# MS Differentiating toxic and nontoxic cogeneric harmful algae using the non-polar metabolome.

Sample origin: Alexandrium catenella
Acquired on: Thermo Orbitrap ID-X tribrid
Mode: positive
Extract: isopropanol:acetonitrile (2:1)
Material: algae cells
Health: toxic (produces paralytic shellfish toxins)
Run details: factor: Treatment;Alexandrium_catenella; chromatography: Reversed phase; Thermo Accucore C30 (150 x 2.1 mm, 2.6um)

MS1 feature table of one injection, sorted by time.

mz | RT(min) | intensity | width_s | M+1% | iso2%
1241.021 | 9.03 | 6.0e5 | 4 | 112 | 55
301.141 | 9.03 | 5.6e5 | 6 | - | -
1099.888 | 9.06 | 1.5e6 | 8 | 74 | 28
1165.010 | 9.06 | 8.3e5 | 9 | 94 | -
1179.026 | 9.06 | 6.8e5 | 8 | 78 | -
1201.935 | 9.07 | 5.9e5 | 13 | 82 | 37
933.788 | 9.07 | 4.6e5 | 4 | 53 | -
928.833 | 9.08 | 3.4e6 | 5 | 64 | 20
1028.864 | 9.08 | 6.5e5 | 6 | 82 | -
983.804 | 9.09 | 3.7e6 | 6 | 71 | 25
1048.927 | 9.09 | 3.2e6 | 5 | 68 | 27
1062.942 | 9.09 | 2.4e6 | 4 | 77 | 25
1197.983 | 9.09 | 1.9e6 | 16 | 47 | -
1006.880 | 9.09 | 9.8e5 | 4 | 68 | 14
987.914 | 9.09 | 8.3e5 | 6 | 38 | -
1837.616 | 9.09 | 4.5e5 | 4 | 103 | 73
907.773 | 9.10 | 1.3e6 | 6 | 59 | 25
912.838 | 9.10 | 6.2e5 | 4 | 59 | 28
864.802 | 9.11 | 1.8e6 | 5 | 65 | 19
972.896 | 9.11 | 1.5e6 | 6 | 59 | 24
1072.948 | 9.11 | 1.2e6 | 6 | 83 | -
1913.647 | 9.11 | 6.6e5 | 4 | 148 | -
986.911 | 9.11 | 1.2e6 | 5 | - | -
1124.970 | 9.11 | 1.1e6 | 5 | 23 | -
1887.631 | 9.11 | 7.2e5 | 4 | 170 | -
1020.917 | 9.11 | 6.5e5 | 5 | 76 | -
973.762 | 9.11 | 6.4e5 | 5 | 61 | 28
994.880 | 9.11 | 4.9e5 | 6 | 76 | -
808.776 | 9.13 | 4.3e6 | 4 | 60 | 14
1222.995 | 9.13 | 1.3e6 | 13 | 97 | -
878.854 | 9.13 | 6.9e5 | 4 | 67 | 18
892.870 | 9.13 | 5.1e5 | 4 | 66 | 22
782.760 | 9.14 | 4.2e6 | 4 | 49 | 13
1102.907 | 9.14 | 8.6e5 | 7 | 40 | -
813.731 | 9.14 | 6.3e5 | 5 | 63 | 24
853.842 | 9.14 | 6.3e5 | 4 | 39 | -
852.838 | 9.14 | 6.3e5 | 5 | - | -
1172.979 | 9.14 | 5.8e5 | 6 | 99 | -
862.822 | 9.15 | 3.4e6 | 4 | 59 | 20
946.917 | 9.15 | 6.3e5 | 4 | 63 | 24
1046.932 | 9.15 | 5.9e5 | 7 | 80 | -
1030.880 | 9.16 | 4.2e6 | 4 | 70 | 24
926.817 | 9.16 | 1.4e6 | 4 | 68 | 15
932.901 | 9.16 | 8.5e5 | 4 | 75 | 23
867.778 | 9.16 | 6.7e5 | 4 | 58 | 18
866.854 | 9.16 | 6.2e5 | 5 | 68 | 22
1181.042 | 9.16 | 5.9e5 | 7 | 90 | 32
1096.948 | 9.17 | 4.0e6 | 7 | 88 | -
1148.979 | 9.17 | 3.3e6 | 5 | 84 | 33
1009.820 | 9.17 | 2.2e6 | 4 | 72 | 32
1101.903 | 9.17 | 1.2e6 | 7 | - | -
493.408 | 9.17 | 1.0e6 | 20 | - | -
1088.958 | 9.17 | 9.6e5 | 4 | 89 | 29
787.715 | 9.17 | 9.2e5 | 4 | 51 | 15
836.807 | 9.17 | 9.1e5 | 4 | 62 | 24
1174.994 | 9.17 | 6.7e5 | 5 | 100 | 34
1167.026 | 9.17 | 5.9e5 | 7 | 114 | 46
1219.057 | 9.17 | 5.1e5 | 5 | 94 | 37
1070.932 | 9.17 | 4.9e5 | 7 | 64 | -
1035.835 | 9.17 | 4.8e5 | 5 | 61 | -
1074.942 | 9.18 | 1.2e6 | 4 | 82 | 28
1225.010 | 9.18 | 1.1e6 | 4 | 83 | 44
1153.934 | 9.18 | 9.0e5 | 6 | 84 | 36
1054.880 | 9.21 | 2.4e6 | 4 | 66 | 26
413.266 | 9.21 | 1.7e6 | 8 | 25 | 4
930.849 | 9.23 | 1.8e6 | 4 | - | -
756.666 | 9.23 | 1.5e6 | 3 | 59 | 18
980.864 | 9.23 | 8.4e5 | 4 | 79 | -
1249.011 | 9.23 | 5.5e5 | 12 | 93 | -
954.849 | 9.24 | 1.6e6 | 4 | 62 | 22
932.864 | 9.24 | 9.7e5 | 5 | 86 | -
909.788 | 9.25 | 3.6e6 | 4 | 65 | 22
988.927 | 9.26 | 4.4e6 | 4 | 68 | 20
908.855 | 9.26 | 1.2e6 | 3 | 27 | -
1617.449 | 9.26 | 7.4e5 | 3 | 103 | 64
1791.631 | 9.26 | 5.8e5 | 4 | 118 | 83
907.842 | 9.27 | 2.0e6 | 4 | 67 | 16
1770.572 | 9.27 | 8.9e5 | 4 | 120 | 78
900.750 | 9.27 | 4.6e5 | 7 | - | -
1251.026 | 9.28 | 9.3e5 | 4 | 65 | 35
934.880 | 9.29 | 4.0e6 | 4 | 76 | 9
579.535 | 9.29 | 1.8e6 | 4 | 35 | -
910.822 | 9.29 | 1.7e6 | 4 | 69 | 23
577.519 | 9.29 | 1.4e6 | 3 | 26 | -
605.550 | 9.29 | 1.3e6 | 4 | 50 | -
928.833 | 9.29 | 1.2e6 | 4 | 64 | -
1201.011 | 9.29 | 8.4e5 | 5 | 81 | -
886.271 | 9.29 | 4.6e5 | 4 | 167 | -
1019.748 | 9.29 | 4.5e5 | 5 | - | -
1713.585 | 9.30 | 2.6e6 | 3 | 111 | 87
1269.094 | 9.30 | 1.8e6 | 4 | 65 | 28
920.864 | 9.30 | 1.7e6 | 5 | 63 | -
951.760 | 9.30 | 9.9e5 | 7 | 42 | 23
173.448 | 9.30 | 9.0e5 | 4 | - | -
1022.932 | 9.30 | 8.4e5 | 4 | 49 | 30
919.844 | 9.30 | 8.2e5 | 4 | 73 | -
1744.556 | 9.31 | 4.6e6 | 4 | 126 | 73
906.849 | 9.31 | 3.2e6 | 7 | - | -
1080.896 | 9.31 | 2.3e6 | 4 | 77 | 33
1098.963 | 9.31 | 1.2e6 | 7 | 71 | -
1150.986 | 9.31 | 9.6e5 | 5 | 29 | -
1748.570 | 9.31 | 6.7e5 | 4 | - | -
922.880 | 9.32 | 2.9e6 | 5 | 64 | 25
1030.880 | 9.32 | 1.6e6 | 4 | 54 | -
1032.911 | 9.32 | 5.6e5 | 4 | 72 | -
1718.540 | 9.32 | 5.2e5 | 3 | 125 | 99
857.757 | 9.33 | 1.1e6 | 4 | 49 | 20
173.449 | 9.33 | 5.6e5 | 3 | - | -
1145.042 | 9.33 | 5.1e5 | 9 | 86 | -
1074.964 | 9.34 | 3.4e6 | 8 | 79 | 35
899.746 | 9.34 | 6.7e5 | 8 | - | -
1048.948 | 9.34 | 3.1e6 | 8 | 75 | 23
1006.895 | 9.34 | 2.1e6 | 4 | 85 | 31
1053.903 | 9.34 | 8.4e5 | 7 | 61 | 31
806.796 | 9.34 | 5.5e5 | 3 | 55 | -
1119.026 | 9.34 | 5.1e5 | 9 | 84 | -
794.681 | 9.35 | 1.6e6 | 4 | 63 | -
1079.919 | 9.35 | 7.3e5 | 7 | 77 | -
962.854 | 9.35 | 4.9e5 | 3 | - | -
472.436 | 9.35 | 4.8e5 | 11 | - | -
413.266 | 9.36 | 1.1e6 | 9 | 26 | -
1153.935 | 9.36 | 6.8e5 | 6 | - | -
1148.979 | 9.37 | 3.7e6 | 8 | 83 | -
954.849 | 9.37 | 2.3e6 | 8 | 69 | -
1127.919 | 9.37 | 1.7e6 | 7 | 76 | 26
1193.042 | 9.37 | 1.0e6 | 7 | 96 | -
922.786 | 9.37 | 6.9e5 | 2 | - | -
1315.203 | 9.37 | 6.4e5 | 3 | 97 | 52
1207.057 | 9.38 | 7.7e5 | 8 | 84 | 56
1020.874 | 9.38 | 7.4e5 | 4 | 80 | -
1174.995 | 9.38 | 6.3e5 | 10 | 80 | -
1105.935 | 9.39 | 9.0e5 | 4 | 72 | 27
1100.979 | 9.40 | 4.2e6 | 4 | 80 | 31
1155.950 | 9.40 | 2.5e6 | 6 | 71 | 41
1221.073 | 9.40 | 1.5e6 | 7 | 89 | 38
1235.089 | 9.40 | 1.3e6 | 7 | 92 | 41
1171.057 | 9.40 | 7.3e5 | 3 | 68 | -
1011.835 | 9.40 | 6.7e5 | 4 | 70 | 25
1185.073 | 9.40 | 5.0e5 | 4 | 86 | -
1133.042 | 9.40 | 4.9e5 | 8 | - | -
1181.966 | 9.41 | 1.0e6 | 6 | 89 | 36
1247.089 | 9.41 | 6.4e5 | 6 | 85 | -
1261.104 | 9.41 | 4.7e5 | 7 | 104 | -
1129.934 | 9.42 | 1.1e6 | 4 | 77 | 30
1195.057 | 9.42 | 9.0e5 | 4 | 76 | 29
1209.073 | 9.42 | 6.7e5 | 4 | 81 | 34
892.833 | 9.42 | 6.1e5 | 3 | 72 | -
1180.021 | 9.42 | 5.6e5 | 6 | - | -
1076.958 | 9.42 | 5.0e5 | 4 | 91 | 29
876.802 | 9.43 | 3.0e6 | 2 | 60 | -
922.786 | 9.43 | 2.3e6 | 2 | 60 | 17
850.786 | 9.43 | 2.2e6 | 2 | 54 | -
848.770 | 9.43 | 2.1e6 | 2 | 57 | -
822.755 | 9.43 | 2.1e6 | 2 | 54 | 20
1050.943 | 9.43 | 1.6e6 | 4 | 84 | 36
1064.958 | 9.43 | 1.6e6 | 4 | 67 | 25
985.819 | 9.43 | 1.5e6 | 4 | 64 | 21
894.755 | 9.43 | 1.5e6 | 2 | 72 | -
920.901 | 9.43 | 1.2e6 | 4 | 58 | 23
868.739 | 9.43 | 1.1e6 | 2 | 59 | -
896.770 | 9.43 | 1.0e6 | 3 | 61 | -
794.724 | 9.43 | 7.9e5 | 2 | 51 | -
948.802 | 9.43 | 5.8e5 | 4 | 72 | -
916.870 | 9.43 | 5.5e5 | 4 | 64 | 21
1000.927 | 9.43 | 5.3e5 | 4 | 81 | -
1203.026 | 9.44 | 2.2e6 | 6 | 84 | -
906.885 | 9.44 | 1.4e6 | 4 | 61 | 26
1058.911 | 9.44 | 1.2e6 | 4 | 86 | 26
960.932 | 9.44 | 1.1e6 | 3 | 82 | 25
974.948 | 9.44 | 9.2e5 | 3 | 58 | 23
841.762 | 9.44 | 7.7e5 | 4 | 69 | 22
537.524 | 9.44 | 5.2e5 | 3 | 32 | -
895.809 | 9.44 | 4.5e5 | 3 | 75 | -
864.838 | 9.45 | 1.3e6 | 3 | 52 | 20
880.869 | 9.45 | 1.3e6 | 3 | 62 | 21
1303.058 | 9.45 | 1.0e6 | 4 | 97 | 56
894.885 | 9.45 | 9.8e5 | 3 | 68 | 27
815.747 | 9.45 | 8.2e5 | 3 | 59 | 15
1329.073 | 9.45 | 5.6e5 | 3 | 102 | 47
458.420 | 9.46 | 1.0e6 | 143 | - | -
1147.058 | 9.48 | 2.6e6 | 4 | 87 | 34
1081.935 | 9.48 | 2.4e6 | 4 | 65 | 26
1161.073 | 9.48 | 2.0e6 | 4 | 75 | 32
1126.995 | 9.48 | 1.3e6 | 3 | 88 | 40
937.820 | 9.48 | 1.1e6 | 4 | 67 | 32
1121.042 | 9.48 | 5.6e5 | 2 | 60 | 34
1002.943 | 9.49 | 2.7e6 | 4 | 75 | 27
1050.964 | 9.49 | 2.6e6 | 3 | 71 | 22
1016.958 | 9.49 | 2.0e6 | 3 | 74 | 29
956.864 | 9.49 | 1.5e6 | 3 | 69 | -
983.883 | 9.49 | 1.4e6 | 6 | - | -
935.874 | 9.49 | 1.3e6 | 3 | 19 | -
1821.679 | 9.49 | 1.1e6 | 2 | 108 | 89
1154.013 | 9.49 | 7.6e5 | 5 | - | -
607.566 | 9.49 | 5.5e5 | 4 | 34 | -
1795.664 | 9.50 | 3.8e6 | 2 | 121 | 86
1107.950 | 9.50 | 1.6e6 | 3 | 75 | 32
962.911 | 9.50 | 1.3e6 | 3 | 75 | -
1187.089 | 9.50 | 1.3e6 | 3 | 79 | 37
948.895 | 9.50 | 8.3e5 | 3 | 64 | -
1800.619 | 9.50 | 7.4e5 | 2 | 137 | -
1034.926 | 9.50 | 6.5e5 | 3 | 38 | -
832.812 | 9.50 | 6.3e5 | 3 | 43 | 25
1297.126 | 9.50 | 5.4e5 | 3 | - | -
938.854 | 9.50 | 5.1e5 | 3 | 73 | -
1173.073 | 9.51 | 1.9e6 | 3 | 66 | 31
1229.042 | 9.51 | 1.5e6 | 4 | 91 | 40
806.796 | 9.51 | 9.8e5 | 4 | 50 | 17
371.316 | 9.52 | 2.7e6 | 9 | 21 | -
950.911 | 9.52 | 1.5e6 | 3 | 62 | 22
965.931 | 9.52 | 8.0e5 | 4 | 20 | -
464.373 | 9.52 | 6.8e5 | 144 | - | -
1333.250 | 9.53 | 1.4e6 | 4 | 110 | 47
1557.449 | 9.53 | 1.1e6 | 2 | 97 | 74
1324.190 | 9.53 | 7.1e5 | 3 | 78 | 41
369.352 | 9.54 | 3.5e6 | 4 | 30 | 4
1129.011 | 9.54 | 2.9e6 | 4 | 81 | -
668.634 | 9.54 | 2.8e6 | 4 | 56 | 15
1969.834 | 9.54 | 2.6e6 | 3 | 160 | -
982.880 | 9.54 | 1.5e6 | 6 | - | -
1957.835 | 9.54 | 8.8e5 | 3 | 147 | 104
1155.026 | 9.54 | 7.0e5 | 4 | 83 | -
1302.208 | 9.54 | 5.7e5 | 3 | 84 | 52
1275.120 | 9.54 | 5.5e5 | 3 | 98 | 53
361.222 | 9.54 | 5.5e5 | 14 | 19 | -
1359.266 | 9.54 | 5.2e5 | 3 | 133 | 72
1974.789 | 9.54 | 4.6e5 | 3 | 132 | -
1307.235 | 9.55 | 2.0e6 | 3 | 82 | 40
1249.104 | 9.55 | 1.2e6 | 4 | 87 | 48
1183.982 | 9.55 | 1.1e6 | 4 | 97 | 46
836.728 | 9.55 | 9.8e5 | 3 | 52 | 17
1263.120 | 9.55 | 7.2e5 | 4 | 75 | 48
1281.219 | 9.55 | 6.9e5 | 3 | 65 | 42
1931.819 | 9.55 | 5.5e5 | 3 | 148 | 104
1209.997 | 9.55 | 5.0e5 | 4 | 105 | 46
1199.089 | 9.55 | 4.7e5 | 4 | 75 | -
279.159 | 9.56 | 1.6e6 | 130 | 20 | -
1943.820 | 9.56 | 1.2e6 | 3 | 144 | -
338.342 | 9.56 | 1.1e6 | 103 | 26 | -
1347.266 | 9.57 | 1.4e6 | 4 | 106 | 63
1267.203 | 9.57 | 1.2e6 | 3 | 83 | 40
1917.803 | 9.57 | 7.4e5 | 3 | 117 | 93
1119.005 | 9.57 | 8.6e5 | 3 | 89 | 33
1039.867 | 9.57 | 8.0e5 | 3 | 62 | 23
1028.958 | 9.57 | 5.7e5 | 3 | 57 | -
958.880 | 9.58 | 4.6e6 | 4 | 67 | 18
1092.990 | 9.58 | 1.6e6 | 4 | 81 | 30
1079.977 | 9.58 | 1.5e6 | 4 | 40 | 10
984.896 | 9.58 | 1.2e6 | 3 | 86 | 27
1013.851 | 9.58 | 1.2e6 | 4 | 86 | 26
1232.061 | 9.58 | 4.8e5 | 5 | 51 | -
876.802 | 9.59 | 2.6e6 | 2 | 66 | -
822.755 | 9.59 | 2.5e6 | 2 | 50 | 12
850.786 | 9.59 | 2.0e6 | 2 | 55 | 18
922.786 | 9.59 | 2.0e6 | 2 | 61 | 13
848.770 | 9.59 | 1.8e6 | 2 | 68 | -
894.755 | 9.59 | 1.2e6 | 2 | 60 | -
868.739 | 9.59 | 8.6e5 | 2 | - | -
896.770 | 9.59 | 8.1e5 | 2 | 64 | -
968.770 | 9.59 | 7.5e5 | 3 | - | -
794.724 | 9.59 | 7.3e5 | 3 | 43 | -
920.864 | 9.59 | 4.7e5 | 3 | 52 | -
838.823 | 9.60 | 1.6e6 | 3 | 67 | 27
1060.927 | 9.60 | 7.7e5 | 4 | 86 | 22
1109.966 | 9.61 | 4.5e6 | 4 | 81 | 31
1189.104 | 9.61 | 4.2e6 | 3 | 93 | 38
1078.995 | 9.62 | 3.0e6 | 3 | 70 | 28
986.911 | 9.62 | 9.7e5 | 9 | - | -
1149.073 | 9.62 | 6.0e5 | 4 | 86 | 29
1135.981 | 9.63 | 1.2e6 | 4 | 75 | 25
1201.104 | 9.63 | 1.2e6 | 4 | 93 | 33
1030.974 | 9.63 | 1.1e6 | 7 | 72 | 28
1215.120 | 9.63 | 1.0e6 | 4 | 71 | 37
1157.042 | 9.63 | 9.4e5 | 4 | 74 | 32
1257.073 | 9.64 | 1.5e6 | 3 | 94 | 33
1044.989 | 9.64 | 7.7e5 | 8 | 103 | -
965.851 | 9.65 | 5.5e5 | 7 | 69 | -
1411.152 | 9.65 | 5.0e5 | 4 | 101 | 49
939.835 | 9.67 | 3.7e6 | 3 | 60 | 20
978.942 | 9.67 | 9.7e5 | 4 | 68 | 29
992.958 | 9.67 | 7.3e5 | 4 | 67 | 24
1241.021 | 9.68 | 1.2e6 | 3 | 97 | 39
848.771 | 9.68 | 9.8e5 | 2 | - | -
822.755 | 9.68 | 9.7e5 | 2 | - | -
922.787 | 9.68 | 9.1e5 | 2 | 53 | -
850.786 | 9.68 | 9.0e5 | 2 | - | -
987.914 | 9.68 | 6.0e5 | 9 | - | -
922.880 | 9.70 | 5.0e5 | 6 | 62 | -
1403.328 | 9.71 | 4.2e6 | 3 | 107 | 53
1408.284 | 9.71 | 4.7e5 | 3 | 91 | 53
1036.927 | 9.72 | 1.2e6 | 4 | 74 | 29
1159.057 | 9.73 | 2.5e6 | 3 | 73 | 30
1377.313 | 9.73 | 1.9e6 | 3 | 106 | 55
479.392 | 9.74 | 3.1e6 | 144 | - | -
1203.120 | 9.74 | 3.0e6 | 4 | 86 | 39
1137.997 | 9.74 | 2.9e6 | 4 | 77 | 37
1217.136 | 9.74 | 2.4e6 | 4 | 87 | 34
1088.958 | 9.74 | 8.1e5 | 4 | 96 | 37
1107.026 | 9.75 | 1.1e6 | 3 | 72 | 43
1351.297 | 9.75 | 6.0e5 | 3 | 110 | 52
922.786 | 9.78 | 2.6e6 | 2 | 63 | 18
876.802 | 9.78 | 2.6e6 | 2 | 51 | 23
822.755 | 9.78 | 2.3e6 | 2 | 52 | 14
848.771 | 9.78 | 2.2e6 | 2 | 58 | -
894.755 | 9.78 | 1.8e6 | 2 | 60 | -
850.786 | 9.78 | 1.6e6 | 2 | 64 | 18
868.739 | 9.78 | 1.1e6 | 2 | 61 | 16
968.771 | 9.78 | 9.4e5 | 2 | 67 | -
794.724 | 9.78 | 7.7e5 | 2 | 51 | 15
886.692 | 9.78 | 7.5e5 | 2 | - | -
897.774 | 9.78 | 7.1e5 | 2 | 32 | -
948.802 | 9.78 | 6.1e5 | 3 | 68 | -
940.739 | 9.78 | 5.5e5 | 2 | - | -
1059.005 | 9.80 | 7.2e5 | 3 | 58 | 26
1047.005 | 9.80 | 4.1e6 | 3 | 70 | 25
967.866 | 9.80 | 3.2e6 | 4 | 69 | 24
936.896 | 9.81 | 2.1e6 | 4 | 72 | 20
922.786 | 9.83 | 1.1e6 | 2 | 55 | -
822.755 | 9.83 | 8.3e5 | 2 | - | -
850.786 | 9.83 | 7.2e5 | 2 | - | -
877.805 | 9.83 | 6.3e5 | 7 | - | -
894.755 | 9.83 | 6.1e5 | 2 | 76 | -
849.774 | 9.83 | 4.9e5 | 7 | - | -
448.327 | 9.90 | 5.4e5 | 141 | - | -
1119.021 | 9.92 | 4.9e5 | 3 | 66 | 28
990.942 | 9.95 | 1.0e6 | 4 | 71 | 21
964.927 | 9.96 | 5.2e5 | 4 | 76 | 23
896.770 | 9.99 | 5.9e5 | 2 | 61 | 12
922.786 | 10.00 | 1.4e6 | 3 | 57 | 7
876.802 | 10.00 | 1.4e6 | 3 | 64 | 24
822.755 | 10.00 | 1.2e6 | 4 | 62 | 13
848.770 | 10.00 | 1.1e6 | 3 | 60 | -
850.786 | 10.00 | 9.6e5 | 3 | 74 | 17
894.755 | 10.00 | 8.5e5 | 3 | 72 | -
868.739 | 10.00 | 5.9e5 | 3 | 56 | -
968.770 | 10.00 | 4.9e5 | 3 | 64 | -
896.770 | 10.03 | 5.5e5 | 2 | - | -
794.724 | 10.03 | 5.0e5 | 4 | 56 | -
922.786 | 10.10 | 1.1e6 | 2 | 66 | 19
876.802 | 10.10 | 9.9e5 | 2 | 59 | 13
848.770 | 10.10 | 8.2e5 | 2 | 58 | -
850.786 | 10.10 | 6.5e5 | 2 | 52 | -
894.755 | 10.10 | 5.9e5 | 2 | 62 | -
1301.166 | 10.17 | 1.1e6 | 4 | 102 | 55
922.786 | 10.23 | 1.7e6 | 2 | 63 | 14
876.802 | 10.23 | 1.5e6 | 2 | 59 | 20
848.770 | 10.23 | 1.3e6 | 2 | 63 | -
822.755 | 10.23 | 1.3e6 | 2 | 60 | 17
894.755 | 10.23 | 1.2e6 | 2 | 60 | -
850.786 | 10.23 | 9.2e5 | 2 | 70 | 16
868.739 | 10.23 | 8.0e5 | 2 | 55 | -
896.770 | 10.23 | 7.1e5 | 2 | 55 | -
968.770 | 10.23 | 5.4e5 | 2 | 74 | -
794.724 | 10.23 | 4.8e5 | 2 | 55 | 13
886.692 | 10.23 | 4.6e5 | 2 | 59 | -
922.786 | 10.30 | 4.8e5 | 2 | 66 | -
876.802 | 10.36 | 1.0e6 | 2 | 58 | 24
848.770 | 10.36 | 1.0e6 | 2 | 60 | -
922.786 | 10.36 | 1.0e6 | 2 | 70 | 18
822.755 | 10.36 | 9.4e5 | 2 | 59 | 16
894.755 | 10.36 | 7.7e5 | 2 | 63 | -
850.786 | 10.36 | 7.3e5 | 2 | 56 | 17
868.739 | 10.36 | 5.3e5 | 2 | 64 | 22
896.770 | 10.36 | 5.2e5 | 2 | 67 | -
876.802 | 10.42 | 5.6e5 | 4 | 70 | -
922.786 | 10.42 | 5.0e5 | 2 | 73 | -
850.786 | 10.42 | 4.5e5 | 4 | - | -
492.405 | 10.44 | 4.8e6 | 143 | - | -
493.408 | 10.52 | 1.6e6 | 143 | - | -
848.770 | 10.74 | 5.4e5 | 3 | - | -
922.786 | 10.74 | 5.3e5 | 3 | 70 | 15
480.396 | 10.91 | 4.8e5 | 143 | - | -
876.802 | 11.04 | 7.2e5 | 3 | 65 | 23
848.770 | 11.04 | 6.1e5 | 3 | 59 | -
822.755 | 11.04 | 5.9e5 | 3 | 57 | 18
922.786 | 11.04 | 5.8e5 | 3 | 76 | 20
850.786 | 11.04 | 5.4e5 | 3 | 50 | -
922.786 | 11.24 | 9.9e5 | 3 | 67 | 17
848.770 | 11.24 | 9.6e5 | 3 | 59 | -
822.755 | 11.24 | 8.6e5 | 3 | 54 | 16
876.802 | 11.24 | 8.1e5 | 3 | 67 | 28
894.755 | 11.24 | 6.2e5 | 3 | 72 | 23
850.786 | 11.24 | 5.9e5 | 3 | 69 | -
868.739 | 11.24 | 4.9e5 | 3 | 46 | -
414.270 | 11.30 | 9.4e5 | 91 | - | -
822.755 | 11.42 | 4.6e5 | 2 | 43 | -
393.297 | 11.44 | 5.3e5 | 91 | - | -
413.266 | 11.68 | 3.2e6 | 103 | - | -
301.141 | 11.70 | 1.4e6 | 103 | - | -
886.692 | 11.75 | 4.3e6 | 2 | 62 | 9
794.724 | 11.75 | 4.0e6 | 3 | 57 | 16
948.802 | 11.75 | 3.4e6 | 3 | 60 | -
750.559 | 11.75 | 2.4e6 | 3 | 49 | 13
860.677 | 11.75 | 2.3e6 | 2 | 55 | 21
914.724 | 11.75 | 2.2e6 | 3 | 61 | -
840.708 | 11.75 | 1.9e6 | 2 | 60 | -
846.755 | 11.75 | 1.9e6 | 2 | 55 | -
994.786 | 11.75 | 1.8e6 | 2 | 68 | 16
932.676 | 11.75 | 1.8e6 | 3 | 63 | 25
764.575 | 11.75 | 1.7e6 | 3 | 55 | 17
